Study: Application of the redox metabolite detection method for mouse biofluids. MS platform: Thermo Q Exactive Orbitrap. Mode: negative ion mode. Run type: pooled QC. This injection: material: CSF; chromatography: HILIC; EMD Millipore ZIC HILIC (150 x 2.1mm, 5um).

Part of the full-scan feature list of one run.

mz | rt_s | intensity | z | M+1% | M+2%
294.135 | 759 | 2.0e4 | - | - | -
156.952 | 759 | 1.8e4 | - | - | -
126.092 | 762 | 2.0e4 | - | - | -
123.045 | 762 | 1.8e4 | - | - | -
96.977 | 764 | 7.9e4 | - | - | -
326.188 | 764 | 2.8e4 | - | - | -
360.889 | 764 | 2.6e4 | - | - | -
135.945 | 764 | 1.8e4 | - | - | -
130.051 | 764 | 1.8e4 | - | - | -
224.028 | 764 | 1.6e4 | - | - | -
240.871 | 765 | 3.0e4 | - | - | -
102.064 | 766 | 1.8e4 | - | - | -
152.989 | 766 | 1.7e4 | - | - | -
181.087 | 766 | 1.6e4 | - | - | -
224.906 | 766 | 1.5e4 | - | - | -
238.870 | 767 | 2.4e4 | - | - | -
234.872 | 768 | 2.5e4 | - | - | -
141.056 | 768 | 2.4e4 | - | - | -
168.949 | 768 | 2.3e4 | - | - | -
201.113 | 768 | 2.2e4 | - | - | -
237.871 | 768 | 2.2e4 | - | - | -
239.871 | 768 | 2.1e4 | - | - | -
212.075 | 768 | 1.8e4 | - | - | -
255.901 | 768 | 1.7e4 | - | - | -
394.965 | 769 | 6.7e4 | - | - | -
116.035 | 770 | 2.8e4 | - | - | -
134.047 | 770 | 2.6e4 | - | - | -
155.947 | 770 | 1.9e4 | - | - | -
206.163 | 773 | 1.6e4 | - | - | -
297.917 | 775 | 1.7e4 | - | - | -
140.035 | 775 | 1.7e4 | - | - | -
181.959 | 775 | 1.6e4 | - | - | -
280.905 | 777 | 4.3e4 | - | - | -
241.145 | 777 | 3.9e4 | - | - | -
189.004 | 777 | 2.5e4 | - | - | -
292.891 | 777 | 2.1e4 | - | - | -
105.056 | 779 | 2.9e4 | - | - | -
94.030 | 779 | 1.9e4 | - | - | -
236.174 | 779 | 1.6e4 | - | - | -
211.145 | 779 | 1.5e4 | - | - | -
344.854 | 781 | 3.0e4 | - | - | -
167.038 | 781 | 2.7e4 | - | - | -
213.150 | 781 | 2.4e4 | - | - | -
123.045 | 781 | 2.4e4 | - | - | -
169.098 | 781 | 2.0e4 | - | - | -
151.051 | 781 | 1.9e4 | - | - | -
156.952 | 781 | 1.5e4 | - | - | -
197.958 | 783 | 2.2e4 | - | - | -
164.939 | 783 | 2.0e4 | - | - | -
134.961 | 783 | 1.9e4 | - | - | -
239.140 | 783 | 1.7e4 | - | - | -
278.881 | 783 | 1.7e4 | - | - | -
269.212 | 783 | 1.6e4 | - | - | -
86.025 | 786 | 2.2e4 | - | - | -
207.103 | 786 | 1.8e4 | - | - | -
130.051 | 786 | 1.8e4 | - | - | -
235.905 | 786 | 1.6e4 | - | - | -
89.061 | 786 | 1.6e4 | - | - | -
306.897 | 788 | 3.4e4 | - | - | -
434.844 | 788 | 2.7e4 | - | - | -
150.938 | 788 | 2.4e4 | - | - | -
182.956 | 788 | 2.4e4 | - | - | -
196.936 | 788 | 2.1e4 | - | - | -
221.118 | 788 | 1.9e4 | - | - | -
239.202 | 788 | 1.9e4 | - | - | -
197.155 | 788 | 1.9e4 | - | - | -
183.139 | 788 | 1.8e4 | - | - | -
108.022 | 788 | 1.8e4 | - | - | -
113.097 | 788 | 1.5e4 | - | - | -
114.020 | 790 | 2.3e4 | - | - | -
130.087 | 790 | 1.5e4 | - | - | -
134.973 | 792 | 4.3e4 | - | - | -
126.020 | 792 | 2.2e4 | - | - | -
309.174 | 792 | 2.2e4 | - | - | -
459.328 | 792 | 1.9e4 | - | - | -
166.066 | 792 | 1.7e4 | - | - | -
105.936 | 792 | 1.6e4 | - | - | -
464.991 | 792 | 1.5e4 | - | - | -
298.914 | 794 | 5.3e4 | - | - | -
112.040 | 794 | 2.9e4 | - | - | -
234.933 | 794 | 2.1e4 | - | - | -
130.095 | 794 | 1.9e4 | - | - | -
121.066 | 794 | 1.8e4 | - | - | -
180.067 | 794 | 1.7e4 | - | - | -
450.818 | 794 | 1.7e4 | - | - | -
346.878 | 797 | 2.1e4 | - | - | -
224.028 | 797 | 2.0e4 | - | - | -
173.118 | 797 | 2.0e4 | - | - | -
94.030 | 797 | 1.8e4 | - | - | -
74.025 | 797 | 1.6e4 | - | - | -
247.170 | 797 | 1.5e4 | - | - | -
220.147 | 799 | 4.1e4 | - | - | -
227.129 | 799 | 2.2e4 | - | - | -
201.077 | 799 | 1.9e4 | - | - | -
400.869 | 801 | 3.6e4 | - | - | -
207.139 | 801 | 1.7e4 | - | - | -
159.030 | 801 | 1.6e4 | - | - | -
312.914 | 803 | 4.4e4 | - | - | -
223.077 | 803 | 2.2e4 | - | - | -
240.059 | 803 | 1.7e4 | - | - | -
172.917 | 805 | 2.4e4 | - | - | -
113.036 | 805 | 2.0e4 | - | - | -
225.150 | 805 | 1.8e4 | - | - | -
96.977 | 808 | 8.3e4 | - | - | -
133.066 | 808 | 3.5e4 | - | - | -
156.955 | 808 | 2.7e4 | - | - | -
191.129 | 808 | 2.1e4 | - | - | -
255.901 | 808 | 1.5e4 | - | - | -
312.902 | 810 | 2.5e4 | - | - | -
190.919 | 810 | 2.3e4 | - | - | -
143.035 | 810 | 1.9e4 | - | - | -
358.881 | 810 | 1.6e4 | - | - | -
313.079 | 810 | 1.5e4 | - | - | -
292.891 | 810 | 1.5e4 | - | - | -
97.030 | 810 | 1.5e4 | - | - | -
86.025 | 812 | 2.2e4 | - | - | -
155.947 | 812 | 1.6e4 | - | - | -
213.150 | 812 | 1.6e4 | - | - | -
394.851 | 814 | 4.0e4 | - | - | -
416.842 | 814 | 1.8e4 | - | - | -
125.024 | 814 | 1.6e4 | - | - | -
153.031 | 814 | 1.6e4 | - | - | -
394.965 | 815 | 1.2e5 | - | - | -
128.997 | 816 | 1.7e4 | - | - | -
134.047 | 819 | 2.9e4 | - | - | -
179.989 | 819 | 2.0e4 | - | - | -
199.098 | 821 | 3.3e4 | - | - | -
156.955 | 821 | 2.2e4 | - | - | -
108.022 | 821 | 1.8e4 | - | - | -
197.155 | 821 | 1.7e4 | - | - | -
278.881 | 821 | 1.6e4 | - | - | -
197.097 | 821 | 1.5e4 | - | - | -
248.927 | 822 | 1.7e4 | - | - | -
310.878 | 823 | 4.1e4 | - | - | -
130.095 | 823 | 2.1e4 | - | - | -
169.135 | 823 | 1.7e4 | - | - | -
108.046 | 823 | 1.6e4 | - | - | -
89.061 | 825 | 1.9e4 | - | - | -
167.108 | 825 | 1.7e4 | - | - | -
211.145 | 825 | 1.7e4 | - | - | -
169.087 | 827 | 3.7e4 | - | - | -
238.889 | 827 | 3.4e4 | - | - | -
183.139 | 827 | 1.7e4 | - | - | -
276.901 | 827 | 1.7e4 | - | - | -
235.134 | 827 | 1.5e4 | - | - | -
105.019 | 829 | 1.2e5 | - | - | -
394.965 | 829 | 4.5e4 | - | - | -
163.040 | 829 | 1.5e4 | - | - | -
296.883 | 832 | 3.1e4 | - | - | -
168.949 | 832 | 1.6e4 | - | - | -
204.913 | 834 | 8.5e4 | - | - | -
97.030 | 834 | 2.9e4 | - | - | -
350.870 | 834 | 2.7e4 | - | - | -
123.056 | 834 | 2.2e4 | - | - | -
414.846 | 834 | 2.2e4 | - | - | -
191.129 | 834 | 1.8e4 | - | - | -
282.911 | 834 | 1.7e4 | - | - | -
75.045 | 836 | 1.5e4 | - | - | -
394.965 | 837 | 6.9e4 | - | - | -
315.058 | 838 | 1.8e4 | - | - | -
268.925 | 840 | 2.8e4 | - | - | -
207.139 | 840 | 2.2e4 | - | - | -
223.077 | 840 | 1.8e4 | - | - | -
225.186 | 840 | 1.7e4 | - | - | -
151.051 | 840 | 1.5e4 | - | - | -
126.092 | 840 | 1.5e4 | - | - | -
96.977 | 842 | 7.6e4 | - | - | -
152.043 | 842 | 2.5e4 | - | - | -
169.098 | 842 | 2.3e4 | - | - | -
134.047 | 842 | 2.3e4 | - | - | -
194.906 | 842 | 2.0e4 | - | - | -
113.036 | 842 | 1.7e4 | - | - | -
130.087 | 842 | 1.7e4 | - | - | -
97.030 | 843 | 2.1e4 | - | - | -
235.905 | 843 | 1.9e4 | - | - | -
125.036 | 843 | 1.6e4 | - | - | -
94.030 | 843 | 1.6e4 | - | - | -
197.155 | 843 | 1.5e4 | - | - | -
153.092 | 845 | 2.8e4 | - | - | -
192.103 | 845 | 2.0e4 | - | - | -
212.002 | 845 | 1.9e4 | - | - | -
172.106 | 845 | 1.7e4 | - | - | -
164.939 | 845 | 1.6e4 | - | - | -
220.936 | 846 | 4.2e4 | - | - | -
116.929 | 846 | 2.8e4 | - | - | -
83.014 | 846 | 2.6e4 | - | - | -
134.961 | 846 | 1.8e4 | - | - | -
240.059 | 846 | 1.6e4 | - | - | -
255.901 | 846 | 1.6e4 | - | - | -
176.942 | 846 | 1.6e4 | - | - | -
288.887 | 848 | 2.5e4 | - | - | -
334.896 | 849 | 6.8e4 | - | - | -
145.098 | 849 | 3.9e4 | - | - | -
167.038 | 849 | 2.5e4 | - | - | -
125.097 | 849 | 2.4e4 | - | - | -
225.186 | 849 | 2.2e4 | - | - | -
288.895 | 849 | 1.6e4 | - | - | -
98.025 | 851 | 6.1e4 | - | - | -
93.019 | 851 | 5.5e4 | - | - | -
134.047 | 851 | 2.7e4 | - | - | -
234.933 | 851 | 2.1e4 | - | - | -
213.143 | 852 | 2.0e4 | - | - | -
207.103 | 852 | 1.9e4 | - | - | -
201.113 | 854 | 2.3e4 | - | - | -
191.129 | 854 | 2.1e4 | - | - | -
108.022 | 854 | 1.9e4 | - | - | -
247.912 | 854 | 1.8e4 | - | - | -
246.930 | 856 | 7.4e4 | - | - | -
93.001 | 856 | 6.3e4 | - | - | -
169.087 | 856 | 3.8e4 | - | - | -
199.134 | 856 | 2.7e4 | - | - | -
134.047 | 856 | 1.9e4 | - | - | -
201.077 | 856 | 1.8e4 | - | - | -
109.029 | 856 | 1.7e4 | - | - | -
183.139 | 856 | 1.7e4 | - | - | -
173.118 | 856 | 1.6e4 | - | - | -
140.978 | 857 | 1.6e5 | - | - | -
118.942 | 857 | 2.0e4 | - | - | -
130.087 | 857 | 1.6e4 | - | - | -
75.045 | 857 | 1.5e4 | - | - | -
148.962 | 859 | 3.5e4 | - | - | -
169.098 | 859 | 1.9e4 | - | - | -
173.046 | 859 | 1.9e4 | - | - | -
166.066 | 859 | 1.8e4 | - | - | -
140.966 | 860 | 6.3e4 | - | - | -
352.894 | 860 | 2.1e4 | - | - | -
123.045 | 860 | 2.0e4 | - | - | -
182.956 | 860 | 1.9e4 | - | - | -
316.894 | 860 | 1.9e4 | - | - | -
219.940 | 860 | 1.7e4 | - | - | -
426.860 | 860 | 1.6e4 | - | - | -
240.059 | 860 | 1.6e4 | - | - | -
163.077 | 862 | 2.5e4 | - | - | -
362.855 | 862 | 2.1e4 | - | - | -
312.902 | 862 | 1.8e4 | - | - | -
221.182 | 863 | 3.2e4 | - | - | -
236.174 | 863 | 2.1e4 | - | - | -
221.118 | 863 | 2.1e4 | - | - | -
159.973 | 863 | 1.5e4 | - | - | -
394.965 | 864 | 5.6e4 | - | - | -
145.087 | 865 | 2.7e4 | - | - | -
112.040 | 865 | 2.6e4 | - | - | -
157.051 | 865 | 2.6e4 | - | - | -
86.025 | 865 | 2.0e4 | - | - | -
89.061 | 865 | 2.0e4 | - | - | -
213.143 | 865 | 1.6e4 | - | - | -
153.031 | 865 | 1.6e4 | - | - | -
225.150 | 865 | 1.6e4 | - | - | -
80.965 | 866 | 1.4e5 | - | - | -
125.024 | 866 | 2.0e4 | - | - | -
255.901 | 866 | 1.8e4 | - | - | -
410.825 | 866 | 1.6e4 | - | - | -
262.908 | 868 | 1.3e5 | - | - | -
134.047 | 868 | 2.8e4 | - | - | -
312.172 | 868 | 2.3e4 | - | - | -
130.051 | 868 | 1.7e4 | - | - | -
213.999 | 868 | 1.7e4 | - | - | -
201.077 | 868 | 1.6e4 | - | - | -
156.952 | 868 | 1.5e4 | - | - | -
94.993 | 869 | 1.6e5 | - | - | -
269.212 | 869 | 2.1e4 | - | - | -
265.164 | 869 | 2.1e4 | - | - | -
135.945 | 869 | 1.8e4 | - | - | -
130.087 | 869 | 1.7e4 | - | - | -
151.051 | 869 | 1.6e4 | - | - | -
315.058 | 871 | 2.2e4 | - | - | -
96.977 | 874 | 6.8e4 | - | - | -
123.009 | 874 | 2.3e4 | - | - | -
288.895 | 874 | 1.9e4 | - | - | -
169.087 | 875 | 4.1e4 | - | - | -
94.038 | 875 | 1.9e4 | - | - | -
194.906 | 875 | 1.7e4 | - | - | -
368.871 | 875 | 1.6e4 | - | - | -
195.086 | 875 | 1.5e4 | - | - | -
96.988 | 875 | 1.5e4 | - | - | -
212.002 | 875 | 1.5e4 | - | - | -
151.040 | 877 | 1.6e5 | - | - | -
187.061 | 877 | 2.3e4 | - | - | -
172.917 | 877 | 2.1e4 | - | - | -
164.940 | 877 | 1.7e4 | - | - | -
227.129 | 877 | 1.6e4 | - | - | -
167.108 | 877 | 1.5e4 | - | - | -
388.854 | 877 | 1.5e4 | - | - | -
219.940 | 877 | 1.5e4 | - | - | -
294.179 | 878 | 2.4e4 | - | - | -
201.113 | 878 | 2.3e4 | - | - | -
234.945 | 878 | 1.8e4 | - | - | -
121.066 | 878 | 1.8e4 | - | - | -
330.922 | 878 | 1.7e4 | - | - | -
197.155 | 878 | 1.6e4 | - | - | -
77.970 | 878 | 1.6e4 | - | - | -
181.087 | 878 | 1.6e4 | - | - | -
111.028 | 878 | 1.6e4 | - | - | -
185.118 | 880 | 3.4e4 | - | - | -
211.134 | 880 | 3.1e4 | - | - | -
96.960 | 880 | 2.8e4 | - | - | -
213.150 | 880 | 2.3e4 | - | - | -
108.022 | 880 | 2.2e4 | - | - | -
126.092 | 880 | 2.1e4 | - | - | -
152.989 | 880 | 2.0e4 | - | - | -
176.942 | 880 | 1.8e4 | - | - | -
168.949 | 880 | 1.6e4 | - | - | -
130.051 | 880 | 1.5e4 | - | - | -
306.897 | 881 | 3.1e4 | - | - | -
213.143 | 881 | 2.4e4 | - | - | -
135.082 | 881 | 2.1e4 | - | - | -
416.842 | 881 | 1.9e4 | - | - | -
102.064 | 881 | 1.9e4 | - | - | -
315.058 | 881 | 1.5e4 | - | - | -
173.104 | 883 | 3.5e4 | - | - | -
251.947 | 883 | 1.7e4 | - | - | -
108.046 | 883 | 1.6e4 | - | - | -
260.929 | 884 | 2.8e4 | - | - | -
340.204 | 884 | 1.8e4 | - | - | -
75.045 | 884 | 1.8e4 | - | - | -
166.015 | 884 | 1.6e4 | - | - | -
431.031 | 884 | 1.5e4 | - | - | -
134.047 | 886 | 2.7e4 | - | - | -
411.964 | 886 | 2.0e4 | - | - | -
211.145 | 886 | 1.9e4 | - | - | -
130.087 | 886 | 1.8e4 | - | - | -
163.040 | 887 | 1.8e4 | - | - | -
192.103 | 887 | 1.6e4 | - | - | -
410.960 | 889 | 1.1e5 | - | - | -
183.113 | 889 | 3.5e4 | - | - | -
126.020 | 889 | 2.5e4 | - | - | -
257.925 | 889 | 1.8e4 | - | - | -
83.014 | 890 | 2.7e4 | - | - | -
94.038 | 890 | 1.5e4 | - | - | -
128.035 | 892 | 1.4e5 | - | - | -
221.182 | 892 | 3.1e4 | - | - | -
94.030 | 892 | 2.1e4 | - | - | -
190.919 | 892 | 2.1e4 | - | - | -
109.030 | 892 | 1.6e4 | - | - | -
239.202 | 892 | 1.5e4 | - | - | -
141.056 | 893 | 2.3e4 | - | - | -
166.066 | 893 | 2.3e4 | - | - | -
125.097 | 893 | 2.0e4 | - | - | -
255.901 | 893 | 1.8e4 | - | - | -
239.140 | 893 | 1.7e4 | - | - | -
96.977 | 895 | 6.7e4 | - | - | -
118.942 | 895 | 2.1e4 | - | - | -
233.191 | 895 | 1.9e4 | - | - | -
197.155 | 895 | 1.8e4 | - | - | -
372.067 | 895 | 1.8e4 | - | - | -
247.170 | 895 | 1.7e4 | - | - | -
241.057 | 895 | 1.5e4 | - | - | -
118.009 | 896 | 2.0e4 | - | - | -
113.036 | 896 | 1.9e4 | - | - | -
134.047 | 896 | 1.9e4 | - | - | -
147.030 | 898 | 1.1e5 | - | - | -
155.071 | 898 | 3.3e4 | - | - | -
96.960 | 898 | 2.2e4 | - | - | -
125.024 | 898 | 1.7e4 | - | - | -
197.097 | 898 | 1.7e4 | - | - | -
223.134 | 899 | 2.4e4 | - | - | -
158.976 | 899 | 2.0e4 | - | - | -
139.077 | 899 | 1.7e4 | - | - | -
207.103 | 899 | 1.6e4 | - | - | -
145.014 | 901 | 1.9e4 | - | - | -
315.886 | 901 | 1.7e4 | - | - | -
350.870 | 902 | 2.6e4 | - | - | -
224.028 | 902 | 1.6e4 | - | - | -
156.952 | 904 | 2.2e4 | - | - | -
313.079 | 904 | 1.6e4 | - | - | -
130.051 | 905 | 2.0e4 | - | - | -
108.022 | 905 | 1.8e4 | - | - | -
239.202 | 905 | 1.7e4 | - | - | -
166.066 | 905 | 1.7e4 | - | - | -
113.036 | 905 | 1.7e4 | - | - | -
123.045 | 907 | 2.2e4 | - | - | -
212.075 | 907 | 2.1e4 | - | - | -
249.171 | 907 | 1.7e4 | - | - | -
170.082 | 907 | 1.7e4 | - | - | -
164.939 | 907 | 1.6e4 | - | - | -
251.165 | 907 | 1.5e4 | - | - | -
410.825 | 907 | 1.5e4 | - | - | -
196.936 | 908 | 2.3e4 | - | - | -
166.015 | 908 | 1.7e4 | - | - | -
416.842 | 908 | 1.6e4 | - | - | -
306.986 | 909 | 2.3e4 | - | - | -
123.056 | 910 | 1.9e4 | - | - | -
152.989 | 910 | 1.9e4 | - | - | -
192.103 | 910 | 1.8e4 | - | - | -
169.098 | 911 | 2.2e4 | - | - | -
173.118 | 913 | 1.6e4 | - | - | -
96.978 | 914 | 6.5e4 | - | - | -
225.186 | 914 | 2.1e4 | - | - | -
315.058 | 914 | 2.0e4 | - | - | -
288.895 | 914 | 1.8e4 | - | - | -
130.051 | 914 | 1.7e4 | - | - | -
248.928 | 914 | 1.6e4 | - | - | -
364.991 | 916 | 1.2e5 | - | - | -
127.004 | 916 | 3.1e4 | - | - | -
165.997 | 916 | 2.7e4 | - | - | -
134.047 | 916 | 2.1e4 | - | - | -
108.046 | 916 | 1.6e4 | - | - | -
255.901 | 916 | 1.6e4 | - | - | -
306.986 | 917 | 7.2e4 | - | - | -
257.982 | 917 | 2.2e4 | - | - | -
